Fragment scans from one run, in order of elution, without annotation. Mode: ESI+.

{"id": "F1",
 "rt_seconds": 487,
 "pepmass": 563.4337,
 "mz": [90.9830, 158.9696, 178.0071, 195.0209, 200.8619, 202.9943, 210.1281, 216.1163, 223.1449, 225.8975, 234.1165, 237.1134, 238.1075, 243.0591, 263.1232, 275.9474, 330.1689, 354.8249, 383.2855, 398.2789, 403.1834, 422.2096, 427.3906, 447.3435, 449.2355, 451.3069, 453.2902, 500.3430, 521.3083, 545.3644, 559.6561, 560.4521, 561.3864, 561.4615, 561.5128, 563.4279],
 "i": [15, 17, 26, 15, 17, 16, 17, 19, 16, 23, 15, 19, 16, 17, 15, 25, 17, 15, 16, 18, 15, 15, 17, 17, 17, 44, 16, 17, 15, 17, 17, 15, 100, 19, 17, 81]}

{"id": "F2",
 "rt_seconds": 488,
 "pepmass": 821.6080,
 "mz": [124.9165, 136.0889, 151.1191, 158.1025, 206.9751, 226.9517, 252.8081, 254.1580, 255.9316, 268.1054, 305.1512, 318.1642, 318.8611, 346.1643, 377.0339, 377.2968, 399.9966, 429.2591, 430.2599, 431.3828, 444.2632, 474.3217, 487.3048, 488.3246, 541.7265, 597.4901, 661.4916, 676.6837, 685.4462, 686.4468, 687.4327, 716.4222, 766.4910, 814.5258, 819.8569, 821.5959],
 "i": [16, 14, 14, 15, 15, 15, 16, 15, 17, 15, 13, 14, 16, 18, 14, 14, 15, 14, 13, 14, 16, 19, 13, 13, 13, 15, 14, 14, 20, 17, 16, 16, 13, 16, 15, 100]}

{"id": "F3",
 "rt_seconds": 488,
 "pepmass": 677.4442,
 "mz": [128.9548, 131.0858, 137.1008, 152.0773, 153.0902, 173.0630, 178.0841, 183.9698, 188.0692, 203.2099, 215.1139, 232.1169, 239.0943, 244.9462, 252.0934, 255.1044, 271.1021, 279.0886, 280.0923, 297.0987, 315.1086, 327.2389, 346.9733, 354.1916, 380.2251, 383.2115, 393.1636, 496.2564, 516.9869, 551.3290, 551.3353, 590.4084, 607.3803, 617.4200, 619.4195, 675.4709],
 "i": [42, 47, 52, 49, 56, 44, 41, 55, 42, 48, 53, 44, 52, 45, 48, 45, 63, 100, 61, 70, 48, 44, 52, 56, 41, 41, 80, 42, 42, 87, 52, 46, 62, 79, 44, 55]}

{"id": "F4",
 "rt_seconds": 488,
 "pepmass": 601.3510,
 "mz": [84.0250, 95.0870, 129.9854, 158.9719, 164.0100, 195.1041, 200.9548, 217.1267, 226.1158, 243.8445, 252.1627, 269.8646, 272.1253, 279.1369, 282.1109, 283.2687, 299.0523, 302.0058, 304.1644, 329.0846, 330.8489, 363.1091, 371.1747, 405.3040, 443.8099, 453.5568, 495.2980, 511.3137, 517.3810, 557.4261, 559.3779, 583.3799, 591.3464, 598.6042, 599.3041, 599.3353],
 "i": [30, 55, 32, 34, 32, 38, 34, 45, 34, 37, 36, 33, 34, 36, 32, 36, 32, 48, 48, 33, 35, 34, 32, 35, 39, 39, 33, 31, 32, 34, 33, 51, 40, 32, 51, 100]}

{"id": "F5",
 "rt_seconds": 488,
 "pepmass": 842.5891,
 "mz": [131.0812, 150.0030, 201.0931, 206.1054, 207.1296, 227.1365, 254.1518, 255.1366, 255.1602, 272.1642, 273.1458, 282.1467, 300.1563, 301.1622, 310.1378, 318.1680, 328.1581, 346.1657, 347.1620, 347.1701, 364.1728, 446.1795, 453.2910, 498.2775, 558.2925, 610.4000, 611.4023, 638.4202, 670.4225, 671.4357, 714.4573, 722.5220, 723.5350, 782.5465, 783.5641, 838.5453],
 "i": [23, 17, 17, 17, 18, 23, 35, 22, 15, 37, 25, 46, 56, 33, 20, 30, 23, 100, 26, 32, 22, 19, 17, 19, 16, 21, 38, 16, 31, 27, 16, 36, 17, 31, 35, 17]}

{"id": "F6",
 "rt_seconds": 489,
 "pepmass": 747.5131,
 "mz": [107.0854, 151.0769, 161.0981, 162.0887, 168.0903, 177.0943, 181.8084, 184.8941, 187.0755, 189.0618, 189.0930, 200.0952, 205.0870, 223.0962, 233.0803, 251.0929, 252.0967, 269.0994, 286.1433, 319.1818, 330.1686, 333.2171, 381.2242, 403.2156, 575.3503, 576.3727, 661.4537, 685.4787, 687.4788, 688.5021, 709.3840, 711.4052, 725.1902, 744.5339, 745.5361, 745.8522],
 "i": [11, 16, 12, 7, 7, 9, 8, 7, 8, 7, 20, 7, 39, 10, 32, 100, 19, 8, 7, 9, 11, 8, 12, 9, 18, 9, 7, 8, 7, 19, 11, 9, 8, 40, 24, 9]}

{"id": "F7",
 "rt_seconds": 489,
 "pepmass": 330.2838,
 "mz": [108.0853, 129.8264, 134.1063, 159.1050, 165.8683, 166.0708, 171.1073, 177.0232, 184.1155, 195.8722, 202.1246, 212.1089, 217.8811, 218.0016, 230.1604, 231.1626, 240.2670, 240.2928, 241.2687, 244.1679, 250.1252, 255.1205, 259.1253, 259.9236, 260.1868, 273.0947, 300.2305, 301.1797, 302.2410, 305.1858, 314.2481, 315.2548, 316.1019, 317.2601, 328.3882, 330.2792],
 "i": [14, 11, 13, 14, 12, 16, 13, 12, 17, 12, 13, 12, 12, 13, 11, 15, 20, 14, 10, 17, 12, 11, 12, 14, 12, 12, 23, 10, 10, 11, 61, 35, 10, 10, 12, 100]}

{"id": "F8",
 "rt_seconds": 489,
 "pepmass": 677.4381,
 "mz": [111.1192, 144.0950, 161.0818, 163.1420, 170.1506, 171.1073, 177.0949, 187.0764, 189.0942, 195.1013, 207.1006, 215.0641, 233.0809, 252.0995, 259.1477, 261.0780, 262.0844, 279.0794, 293.8061, 301.0484, 321.3177, 338.3416, 402.2764, 449.2099, 496.2596, 505.2724, 506.2849, 534.8228, 561.3445, 615.4386, 617.4043, 642.9138, 674.3708, 674.4122, 674.4535, 675.4639],
 "i": [24, 30, 30, 24, 38, 28, 30, 37, 25, 27, 51, 27, 31, 26, 27, 43, 30, 58, 27, 25, 100, 84, 25, 25, 26, 33, 39, 24, 33, 25, 44, 30, 25, 31, 30, 33]}

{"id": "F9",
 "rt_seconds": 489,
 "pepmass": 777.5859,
 "mz": [105.9400, 113.0682, 129.0723, 157.0979, 175.9550, 185.1161, 201.1270, 226.9576, 233.1774, 235.1315, 240.8948, 319.0955, 358.8814, 416.2799, 432.2427, 447.2968, 453.2813, 471.3826, 519.9049, 539.1536, 549.3685, 583.3925, 591.8887, 600.4171, 601.3489, 609.9547, 624.4171, 631.3842, 633.8772, 639.2552, 642.3890, 714.4733, 719.4916, 749.9726, 774.0191, 774.2794],
 "i": [69, 68, 82, 77, 69, 74, 85, 89, 76, 76, 68, 73, 81, 68, 71, 71, 85, 71, 81, 97, 66, 79, 66, 63, 79, 77, 92, 66, 82, 64, 76, 95, 100, 71, 66, 92]}

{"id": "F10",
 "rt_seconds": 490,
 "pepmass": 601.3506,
 "mz": [116.0827, 119.0868, 133.0896, 140.0669, 191.0390, 217.1239, 220.1404, 237.0582, 240.1109, 261.0577, 276.1093, 276.1689, 308.0751, 309.1345, 310.3149, 329.0956, 329.2365, 421.2352, 422.2668, 457.4820, 477.4867, 494.3154, 496.1269, 497.3823, 516.3129, 519.2202, 526.5793, 532.3083, 540.2913, 543.3582, 561.6919, 574.4474, 598.6484, 598.8795, 599.3276, 599.3790],
 "i": [57, 61, 67, 84, 67, 60, 72, 79, 66, 61, 61, 100, 57, 63, 75, 58, 60, 61, 57, 75, 64, 66, 61, 57, 60, 57, 70, 61, 60, 76, 64, 61, 57, 72, 97, 84]}

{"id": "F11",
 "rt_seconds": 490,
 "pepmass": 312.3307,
 "mz": [49.9181, 97.0711, 98.9845, 102.0916, 112.0757, 156.9185, 167.0907, 174.0042, 183.0935, 184.1242, 185.1026, 185.1270, 186.0842, 193.2239, 196.1704, 198.1241, 212.1438, 223.1003, 224.1393, 225.0696, 235.1346, 254.1833, 266.1536, 269.2014, 284.1337, 295.1382, 310.2553, 310.3009, 312.3271],
 "i": [31, 35, 39, 14, 18, 29, 36, 26, 19, 33, 35, 27, 21, 22, 24, 17, 24, 20, 32, 21, 22, 30, 33, 18, 22, 19, 27, 23, 100]}

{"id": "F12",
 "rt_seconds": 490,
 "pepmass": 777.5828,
 "mz": [136.1191, 141.9932, 179.1614, 184.8915, 200.0249, 207.1068, 211.0118, 212.0539, 226.9474, 255.1139, 267.1774, 269.1198, 277.1057, 282.1344, 284.9160, 338.3450, 340.3064, 357.0665, 359.0588, 371.1825, 371.2498, 412.2333, 435.2854, 438.2803, 441.3203, 443.3156, 509.3312, 556.3603, 583.3928, 678.9530, 718.4928, 733.4034, 753.4981, 754.9958, 773.0342, 777.5731],
 "i": [22, 24, 20, 17, 19, 27, 22, 19, 19, 20, 21, 18, 19, 17, 20, 18, 25, 17, 18, 21, 19, 18, 19, 18, 32, 18, 17, 17, 19, 16, 17, 20, 17, 18, 16, 100]}

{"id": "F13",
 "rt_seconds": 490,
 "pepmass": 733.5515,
 "mz": [123.1123, 129.9897, 136.0424, 145.0452, 150.1323, 157.1230, 179.2067, 216.9216, 229.1186, 324.0495, 334.2062, 341.0228, 355.2298, 398.3106, 411.1228, 437.1768, 455.1989, 466.8007, 495.2628, 500.2227, 557.6144, 563.3865, 575.4100, 575.4687, 583.1716, 640.9223, 649.4283, 663.4622, 664.4842, 689.4744, 726.0323, 730.0278, 731.0929, 731.3835, 731.5056, 733.5460],
 "i": [7, 6, 7, 8, 6, 8, 6, 7, 6, 6, 6, 7, 6, 10, 6, 8, 6, 6, 7, 6, 7, 6, 7, 6, 7, 8, 7, 9, 6, 7, 9, 6, 6, 6, 9, 100]}

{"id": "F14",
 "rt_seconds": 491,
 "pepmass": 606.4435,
 "mz": [98.9839, 105.8683, 110.0600, 122.1015, 123.0770, 137.1380, 143.0920, 148.1126, 152.1121, 161.0996, 172.1077, 189.1210, 190.1237, 211.1275, 217.1709, 235.1560, 238.1012, 258.1501, 267.0310, 267.1605, 276.1624, 308.1765, 322.1690, 336.1812, 340.2110, 349.1678, 387.1996, 393.1951, 434.2808, 492.2378, 494.3038, 563.3157, 603.4025, 604.3447, 604.4306, 604.7460],
 "i": [100, 43, 31, 48, 38, 34, 36, 33, 30, 34, 32, 51, 64, 33, 31, 32, 31, 30, 31, 39, 72, 30, 54, 62, 35, 32, 30, 32, 32, 30, 45, 32, 39, 44, 48, 33]}

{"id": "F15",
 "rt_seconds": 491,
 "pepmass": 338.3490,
 "mz": [91.0546, 93.0711, 95.0854, 97.0653, 97.1027, 100.0759, 105.0700, 107.0863, 109.1022, 111.0805, 111.1165, 114.0922, 114.1278, 121.1005, 123.1158, 125.0973, 125.1298, 128.1057, 135.1173, 137.1305, 139.1112, 142.1227, 149.1321, 153.1258, 156.1792, 163.1478, 170.1518, 177.1637, 184.1689, 191.1815, 198.1862, 219.2118, 226.2543, 240.2673, 296.3285, 303.3066],
 "i": [24, 38, 39, 41, 66, 66, 18, 94, 41, 67, 41, 76, 15, 65, 27, 43, 16, 31, 100, 13, 33, 29, 93, 20, 19, 38, 23, 36, 13, 17, 24, 13, 16, 15, 30, 20]}

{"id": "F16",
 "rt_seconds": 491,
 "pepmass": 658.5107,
 "mz": [133.0672, 151.0747, 161.0599, 165.0549, 179.0721, 189.0544, 197.0810, 207.0653, 207.8639, 208.0706, 223.1456, 225.0749, 226.0804, 243.0888, 269.1473, 322.1268, 353.2086, 377.1873, 383.1418, 416.2392, 432.2375, 434.2511, 435.2501, 489.3165, 544.3694, 546.3759, 547.3875, 548.3781, 549.3361, 577.4700, 599.4225, 600.4204, 601.4424, 602.4465, 656.4482, 656.4894],
 "i": [17, 14, 43, 13, 24, 13, 11, 60, 9, 10, 14, 100, 21, 16, 15, 14, 11, 32, 11, 9, 15, 13, 20, 42, 12, 75, 14, 13, 30, 11, 13, 12, 33, 20, 10, 13]}

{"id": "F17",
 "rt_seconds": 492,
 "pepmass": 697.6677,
 "mz": [108.0793, 109.0332, 129.9831, 147.1165, 158.9653, 167.0601, 182.0826, 184.8952, 192.9946, 216.0727, 226.9506, 235.1685, 247.0880, 259.0521, 267.0004, 271.1614, 275.1217, 285.8544, 311.3048, 312.3065, 326.0403, 333.1959, 341.0139, 355.0572, 360.3217, 361.3237, 362.0587, 362.3287, 402.9401, 413.2326, 415.2459, 589.2924, 653.1801, 678.4354, 693.9561, 695.9026],
 "i": [5, 5, 5, 5, 6, 5, 5, 6, 5, 6, 6, 6, 5, 6, 6, 6, 6, 5, 6, 5, 5, 5, 6, 5, 100, 27, 6, 14, 6, 5, 5, 5, 7, 5, 12, 5]}

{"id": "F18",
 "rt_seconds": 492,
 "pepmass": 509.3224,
 "mz": [112.0527, 115.0836, 121.0563, 123.0926, 123.1279, 132.0928, 144.0881, 171.1311, 173.1680, 175.1589, 181.0554, 184.0078, 186.0220, 186.1258, 207.0927, 225.1655, 232.0990, 236.9452, 244.2616, 244.8624, 251.8125, 274.8016, 308.8061, 315.7947, 334.8073, 363.7852, 426.8048, 432.2807, 439.9909, 453.3034, 467.3218, 467.4078, 468.6522, 473.4210, 474.3612, 481.3441],
 "i": [70, 55, 62, 75, 66, 56, 100, 64, 69, 80, 69, 62, 61, 67, 64, 55, 91, 56, 69, 62, 58, 81, 55, 69, 61, 55, 67, 56, 70, 73, 66, 91, 58, 58, 87, 73]}

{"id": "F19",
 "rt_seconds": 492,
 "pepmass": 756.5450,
 "mz": [94.0672, 133.0699, 135.0486, 138.0604, 160.1136, 187.0740, 187.1094, 197.0945, 219.1466, 256.1070, 256.1342, 274.1403, 284.1140, 302.1397, 320.1446, 321.1500, 322.9295, 360.1496, 380.2449, 408.7620, 423.2034, 439.3691, 447.3356, 472.2707, 473.2671, 495.2591, 540.0469, 584.3928, 584.4457, 585.4031, 696.5063, 697.5073, 698.4724, 753.2479, 753.4940, 754.5901],
 "i": [34, 40, 35, 34, 38, 35, 35, 34, 44, 35, 65, 40, 61, 40, 65, 60, 36, 80, 35, 35, 40, 40, 37, 45, 60, 36, 40, 100, 35, 35, 76, 42, 35, 44, 43, 34]}

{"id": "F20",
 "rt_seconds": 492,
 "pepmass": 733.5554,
 "mz": [115.0750, 117.1166, 121.1045, 181.0527, 182.8945, 187.0767, 198.0709, 202.9038, 214.1140, 226.9525, 228.1258, 229.1250, 244.1621, 253.0806, 275.2736, 292.1612, 294.1342, 320.1386, 345.1780, 395.2782, 469.3548, 476.2704, 528.4451, 541.1204, 545.3325, 551.3539, 620.3914, 636.5119, 661.3234, 670.3879, 693.1960, 709.3766, 729.9580, 731.1652, 731.5568, 731.7990],
 "i": [84, 70, 79, 75, 82, 93, 81, 77, 68, 100, 61, 84, 77, 72, 74, 68, 63, 79, 72, 74, 75, 67, 63, 68, 68, 90, 65, 68, 65, 65, 65, 81, 77, 72, 65, 77]}

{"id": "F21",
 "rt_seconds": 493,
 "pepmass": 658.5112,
 "mz": [95.0832, 105.0712, 107.0891, 133.0634, 135.1154, 151.0767, 157.8272, 163.0731, 179.0701, 179.1081, 181.0792, 184.8932, 198.0033, 207.0649, 223.1389, 225.0765, 226.0789, 229.1095, 322.1249, 332.1819, 377.1996, 434.2469, 435.2498, 437.2173, 437.2272, 447.9160, 489.3178, 544.3585, 545.3362, 546.3727, 547.3724, 549.3401, 601.4382, 602.4373, 655.4036, 656.4532],
 "i": [7, 7, 7, 7, 7, 11, 7, 6, 19, 8, 7, 8, 7, 44, 10, 100, 13, 6, 14, 7, 9, 17, 12, 8, 9, 7, 13, 9, 7, 36, 19, 29, 29, 10, 9, 8]}

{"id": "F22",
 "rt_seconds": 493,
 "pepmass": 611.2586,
 "mz": [161.1374, 164.9213, 165.0900, 168.0465, 207.1239, 226.9576, 228.1431, 236.1153, 253.0897, 261.0576, 263.0843, 264.1701, 266.9966, 271.1348, 281.0456, 282.0808, 282.7531, 283.2591, 285.0167, 315.7977, 339.3487, 343.2241, 345.1529, 356.0705, 371.1441, 435.3102, 438.3412, 458.1505, 485.8338, 486.3647, 506.2634, 577.3751, 596.5853, 604.1880, 609.3761, 609.4628],
 "i": [59, 72, 83, 69, 59, 81, 83, 59, 61, 70, 67, 58, 64, 63, 67, 69, 84, 72, 59, 72, 83, 64, 75, 97, 61, 77, 67, 75, 77, 66, 66, 69, 69, 61, 100, 69]}

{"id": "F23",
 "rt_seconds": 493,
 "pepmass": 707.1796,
 "mz": [119.9550, 122.0957, 142.0905, 190.1211, 215.9729, 227.0454, 227.2035, 251.1068, 259.1414, 263.1198, 268.0044, 287.0128, 288.1252, 290.2147, 299.0614, 300.0603, 301.1314, 305.2380, 313.2105, 318.8539, 323.1722, 329.0847, 355.0676, 356.0104, 356.0756, 357.0648, 359.0277, 381.2035, 429.0707, 542.5557, 564.4073, 594.4075, 597.3779, 657.7699, 703.4522, 705.4783],
 "i": [43, 37, 40, 36, 39, 50, 43, 39, 35, 41, 41, 35, 35, 42, 47, 39, 36, 37, 41, 37, 43, 37, 54, 46, 54, 61, 39, 37, 36, 39, 36, 50, 40, 36, 41, 100]}

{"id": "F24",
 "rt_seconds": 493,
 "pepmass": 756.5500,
 "mz": [94.0651, 107.0759, 107.0924, 150.0917, 153.1098, 165.0517, 219.1374, 228.1378, 229.1427, 246.1498, 247.1299, 256.1406, 274.1395, 284.1331, 290.1808, 302.1394, 316.1197, 317.1588, 320.1513, 321.1591, 322.1503, 371.2417, 453.0526, 472.2701, 473.2736, 532.2758, 533.2834, 584.3989, 585.3904, 612.4102, 621.3872, 644.4183, 696.5193, 697.1411, 697.5266, 754.5372],
 "i": [19, 21, 21, 28, 17, 36, 24, 35, 20, 48, 19, 47, 36, 18, 18, 23, 17, 36, 83, 41, 23, 17, 19, 100, 18, 22, 26, 80, 55, 18, 18, 31, 61, 18, 47, 23]}

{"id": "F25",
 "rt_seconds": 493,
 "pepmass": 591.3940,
 "mz": [91.0541, 139.0746, 163.1446, 167.0715, 185.0836, 194.0549, 213.0771, 218.9371, 229.0613, 233.0365, 256.2531, 267.1252, 289.0969, 305.0855, 361.1397, 366.0277, 369.1778, 405.0076, 408.4274, 420.1997, 423.1956, 436.8023, 451.8461, 459.3867, 477.1344, 479.2678, 480.2679, 482.1558, 482.2811, 533.1884, 535.1813, 535.3072, 589.3868, 589.4066, 589.4260, 591.3855],
 "i": [10, 21, 9, 16, 11, 11, 11, 8, 9, 9, 12, 10, 10, 13, 8, 8, 11, 11, 9, 8, 17, 8, 9, 11, 11, 18, 19, 10, 10, 11, 10, 9, 17, 14, 28, 100]}

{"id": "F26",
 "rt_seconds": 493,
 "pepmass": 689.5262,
 "mz": [131.9577, 148.0665, 155.0491, 164.0712, 176.8247, 184.8887, 191.1710, 212.9097, 216.1454, 219.1639, 261.2538, 294.2054, 306.2229, 330.2049, 345.1690, 346.2654, 377.1187, 383.0654, 467.2393, 467.8203, 498.3513, 582.3835, 602.8923, 628.1180, 632.4464, 633.4189, 637.5205, 650.5923, 651.1832, 652.1893, 653.1843, 683.4722, 686.4303, 686.4440, 687.4357, 687.9458],
 "i": [36, 39, 34, 34, 34, 37, 39, 37, 51, 34, 36, 43, 46, 35, 61, 43, 37, 79, 35, 37, 36, 43, 40, 40, 52, 40, 36, 39, 93, 42, 64, 35, 100, 78, 54, 48]}

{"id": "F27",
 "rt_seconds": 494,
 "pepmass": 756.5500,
 "mz": [137.0656, 145.0683, 150.0891, 159.1375, 183.0712, 185.1133, 200.1458, 228.1385, 229.1201, 230.1499, 246.1489, 253.2225, 256.1322, 257.1330, 274.1412, 284.1250, 292.1429, 302.1340, 317.1751, 318.1752, 320.1514, 321.1508, 360.1434, 415.0421, 433.5303, 472.2675, 473.2745, 532.2965, 584.3956, 584.4647, 585.3765, 644.4061, 645.4144, 696.5121, 697.5267, 716.5865],
 "i": [17, 32, 19, 17, 41, 17, 26, 32, 24, 20, 38, 17, 31, 27, 24, 35, 27, 26, 23, 23, 100, 32, 24, 20, 19, 67, 21, 19, 52, 18, 25, 19, 23, 62, 29, 17]}

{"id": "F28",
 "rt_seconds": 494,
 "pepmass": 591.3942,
 "mz": [50.8959, 94.0689, 134.8448, 139.0722, 151.0773, 160.8898, 167.0699, 185.0808, 211.0568, 213.0777, 217.2000, 243.1425, 265.0797, 267.1055, 270.1294, 312.6751, 347.1694, 367.1287, 380.1897, 391.2436, 415.2611, 436.1491, 473.6581, 477.1340, 479.2672, 481.2627, 482.2686, 533.1878, 535.3262, 545.3578, 549.4662, 550.4136, 552.7742, 554.8679, 589.3929, 589.8854],
 "i": [46, 36, 36, 40, 37, 42, 44, 36, 100, 63, 36, 37, 38, 36, 38, 40, 40, 52, 37, 45, 45, 38, 50, 38, 98, 72, 35, 53, 56, 44, 38, 38, 43, 34, 82, 43]}

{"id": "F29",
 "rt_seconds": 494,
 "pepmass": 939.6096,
 "mz": [163.1130, 175.1321, 203.1449, 212.9124, 219.1078, 219.1729, 220.1779, 261.1121, 295.2166, 301.1787, 333.8094, 338.7438, 366.2141, 378.3408, 397.9170, 405.1715, 424.3958, 443.2564, 455.3428, 457.2773, 487.2470, 517.3257, 551.6844, 562.1395, 583.3608, 610.3920, 631.4023, 661.3961, 661.4050, 663.4213, 707.4573, 717.6791, 731.4172, 756.4833, 802.3355, 937.5630],
 "i": [20, 19, 21, 24, 24, 100, 20, 21, 20, 38, 22, 20, 21, 20, 20, 20, 22, 21, 30, 19, 19, 23, 21, 20, 30, 25, 38, 27, 30, 22, 23, 20, 25, 21, 20, 26]}

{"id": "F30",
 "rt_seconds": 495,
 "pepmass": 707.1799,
 "mz": [50.9825, 94.9939, 124.0392, 151.0382, 154.9103, 165.1487, 188.1449, 192.1408, 225.0533, 260.1257, 263.1648, 281.0487, 291.1476, 304.1643, 307.2195, 346.2096, 361.0336, 362.1992, 415.7520, 421.1955, 436.2668, 438.2774, 466.3015, 482.2253, 495.2446, 496.2712, 535.4855, 592.4308, 605.8569, 613.3853, 621.4363, 636.3848, 651.2316, 705.4457, 705.4979, 707.1772],
 "i": [41, 37, 32, 33, 36, 33, 35, 41, 33, 33, 34, 32, 33, 32, 30, 41, 32, 39, 40, 32, 36, 40, 51, 35, 35, 36, 36, 32, 35, 40, 31, 32, 31, 48, 40, 100]}

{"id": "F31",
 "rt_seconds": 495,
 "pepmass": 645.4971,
 "mz": [115.0812, 144.1619, 145.0234, 159.1199, 163.0707, 163.0897, 177.0875, 178.0866, 179.1007, 184.8940, 191.1103, 193.1192, 194.1306, 195.1152, 208.0701, 248.0111, 248.0488, 257.9955, 273.1143, 305.8675, 307.0974, 337.2272, 340.2437, 358.2179, 381.4053, 499.3812, 521.3669, 522.7448, 562.4038, 563.6884, 605.3867, 642.4247, 642.9437, 643.4140, 643.5226, 645.4931],
 "i": [10, 11, 11, 12, 10, 16, 30, 20, 12, 11, 11, 16, 11, 10, 15, 12, 11, 12, 11, 10, 12, 13, 12, 11, 10, 12, 13, 10, 11, 13, 13, 18, 11, 11, 11, 100]}

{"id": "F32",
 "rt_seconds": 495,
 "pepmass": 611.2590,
 "mz": [108.0790, 123.1055, 133.0665, 151.0480, 161.0943, 161.1449, 174.1274, 236.9844, 239.2387, 252.8805, 265.0116, 269.8677, 276.1620, 282.0539, 283.0375, 300.0684, 310.1604, 349.9972, 356.0740, 375.6743, 413.7416, 421.0076, 465.3007, 505.3320, 512.2590, 567.4465, 573.1834, 592.3387, 609.4885, 609.7136],
 "i": [83, 55, 65, 53, 68, 55, 67, 70, 62, 92, 65, 64, 70, 62, 91, 62, 55, 64, 73, 65, 80, 65, 89, 55, 58, 56, 61, 55, 100, 83]}

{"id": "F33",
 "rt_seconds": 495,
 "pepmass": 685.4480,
 "mz": [133.0871, 149.0316, 149.0389, 156.0718, 169.1887, 174.1406, 213.2146, 225.0632, 230.1287, 259.0963, 263.1357, 281.0554, 285.0097, 315.1753, 327.0081, 333.1697, 341.0161, 343.9912, 355.0615, 356.2618, 361.0352, 395.2496, 398.9897, 410.3600, 427.2666, 465.3007, 467.7123, 500.9480, 516.5881, 611.8878, 644.4131, 682.4708, 682.7902, 683.0815, 683.5757, 683.7943],
 "i": [44, 51, 44, 57, 48, 48, 54, 45, 51, 46, 44, 76, 44, 59, 43, 57, 48, 44, 100, 43, 43, 62, 45, 58, 43, 45, 46, 46, 48, 49, 54, 46, 64, 55, 47, 54]}

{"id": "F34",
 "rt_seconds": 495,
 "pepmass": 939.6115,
 "mz": [58.9468, 185.8832, 207.0579, 216.1211, 219.1717, 221.1779, 258.0115, 277.1717, 301.1776, 322.1888, 365.2017, 368.2413, 375.2193, 404.2132, 421.2607, 443.2523, 449.3026, 527.2952, 529.3099, 583.3597, 584.3669, 631.3954, 632.4147, 637.4104, 638.4143, 639.4307, 640.4354, 641.4308, 651.3536, 661.4046, 662.4135, 663.4173, 664.3978, 771.5513, 903.6428, 937.5695],
 "i": [13, 13, 16, 16, 79, 24, 14, 16, 36, 15, 13, 16, 15, 14, 30, 14, 24, 20, 28, 40, 21, 29, 16, 13, 16, 18, 17, 18, 16, 100, 29, 27, 16, 16, 13, 52]}

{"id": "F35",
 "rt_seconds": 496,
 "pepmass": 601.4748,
 "mz": [102.8551, 115.1089, 137.9806, 142.1608, 158.9568, 161.1348, 167.1112, 173.0943, 175.8493, 213.1594, 227.9600, 231.2079, 235.1375, 251.1712, 285.1745, 322.1602, 328.1664, 329.1667, 337.8872, 381.1722, 397.2702, 407.1892, 427.2872, 434.2932, 451.3468, 495.6567, 496.3526, 517.3642, 539.4677, 543.2835, 543.4366, 584.9027, 585.9622, 597.2122, 599.3431, 599.4944],
 "i": [32, 34, 24, 31, 28, 27, 27, 26, 22, 25, 22, 25, 23, 21, 26, 25, 100, 52, 25, 24, 24, 25, 22, 24, 32, 31, 28, 22, 25, 35, 31, 36, 22, 34, 24, 23]}

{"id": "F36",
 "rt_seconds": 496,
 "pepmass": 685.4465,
 "mz": [83.1043, 129.9783, 147.0631, 147.1210, 153.8741, 158.9651, 163.1496, 189.0524, 204.1413, 219.1196, 221.0856, 225.0474, 226.0454, 265.9602, 267.0145, 268.9694, 281.0354, 285.0059, 295.0970, 295.1688, 300.2408, 341.0162, 353.1021, 355.0533, 359.0396, 429.3344, 439.2054, 475.2969, 489.0368, 515.3178, 567.3423, 598.3995, 606.3813, 683.1133, 683.4232, 683.5440],
 "i": [69, 71, 88, 67, 88, 74, 84, 95, 71, 78, 88, 67, 71, 67, 71, 79, 74, 69, 67, 76, 83, 71, 74, 83, 98, 90, 71, 69, 71, 67, 72, 78, 72, 76, 100, 74]}

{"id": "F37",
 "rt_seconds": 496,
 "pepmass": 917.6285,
 "mz": [107.0536, 201.0902, 219.1720, 223.8380, 259.1684, 265.9683, 267.1225, 277.1054, 291.1952, 301.2107, 340.9232, 347.0100, 347.1732, 370.9598, 415.1735, 416.1649, 471.1405, 471.2347, 472.2517, 527.2991, 528.2992, 530.3169, 563.2377, 564.2320, 565.9305, 575.3393, 581.2386, 581.2720, 619.2928, 620.2894, 675.3477, 676.3464, 731.3693, 771.9493, 789.9683, 915.3411],
 "i": [18, 18, 41, 17, 49, 16, 23, 16, 18, 19, 24, 19, 16, 16, 62, 31, 19, 100, 29, 59, 25, 15, 32, 19, 22, 17, 25, 20, 25, 25, 24, 16, 18, 16, 25, 18]}

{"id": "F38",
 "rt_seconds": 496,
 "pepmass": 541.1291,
 "mz": [123.1188, 124.0835, 130.0146, 167.0366, 185.8832, 211.1533, 216.1131, 224.0613, 224.2640, 270.2308, 271.0035, 281.0587, 282.0655, 284.0262, 285.0300, 326.9650, 338.6706, 385.2006, 413.4138, 454.9225, 460.4835, 469.2546, 491.2179, 499.4302, 507.0919, 522.4947, 538.3583, 538.3661, 538.4056, 538.5343, 539.1935, 539.2458, 539.3198, 539.4158, 539.4388],
 "i": [59, 51, 60, 40, 42, 43, 43, 46, 72, 41, 64, 63, 42, 63, 47, 51, 50, 62, 50, 42, 47, 49, 63, 59, 49, 49, 79, 100, 63, 39, 51, 67, 39, 42, 61]}

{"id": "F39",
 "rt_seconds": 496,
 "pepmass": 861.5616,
 "mz": [115.0812, 153.1073, 163.1091, 184.1181, 219.1697, 265.2158, 287.1698, 302.1890, 314.1938, 323.1828, 335.1307, 345.9061, 368.3348, 413.1953, 415.1771, 454.9820, 471.2346, 504.2991, 527.2982, 563.3483, 575.4109, 613.4105, 629.0607, 699.9760, 719.4772, 741.4828, 746.7437, 758.0334, 759.0145, 787.8344, 800.5297, 801.5635, 811.0353, 855.5865, 858.5790, 861.5547],
 "i": [57, 42, 41, 37, 33, 35, 40, 34, 33, 33, 35, 33, 34, 42, 80, 46, 100, 36, 61, 39, 35, 39, 37, 43, 37, 40, 40, 42, 36, 33, 34, 33, 34, 42, 39, 62]}

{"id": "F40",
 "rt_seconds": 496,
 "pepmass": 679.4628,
 "mz": [87.0232, 93.8779, 114.0948, 127.1125, 142.1259, 149.1315, 173.0969, 176.1054, 184.1776, 193.0910, 211.0926, 225.0366, 238.1041, 239.0968, 280.1852, 283.1648, 295.1585, 299.0522, 306.9371, 310.7846, 320.8791, 321.3213, 331.1530, 331.1892, 337.1111, 343.2940, 371.1400, 393.2895, 395.1586, 431.2665, 433.8163, 635.3812, 664.4374, 676.4124, 677.4530, 677.9250],
 "i": [30, 33, 36, 36, 42, 31, 36, 33, 33, 58, 33, 42, 29, 100, 35, 37, 42, 34, 35, 31, 33, 35, 32, 33, 30, 31, 35, 32, 34, 37, 35, 42, 34, 53, 63, 53]}

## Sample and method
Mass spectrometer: maXis
Dose: 10 µM
Extract: methanol
Run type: standard
Data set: NIH Pharmacologically Active Library
Repository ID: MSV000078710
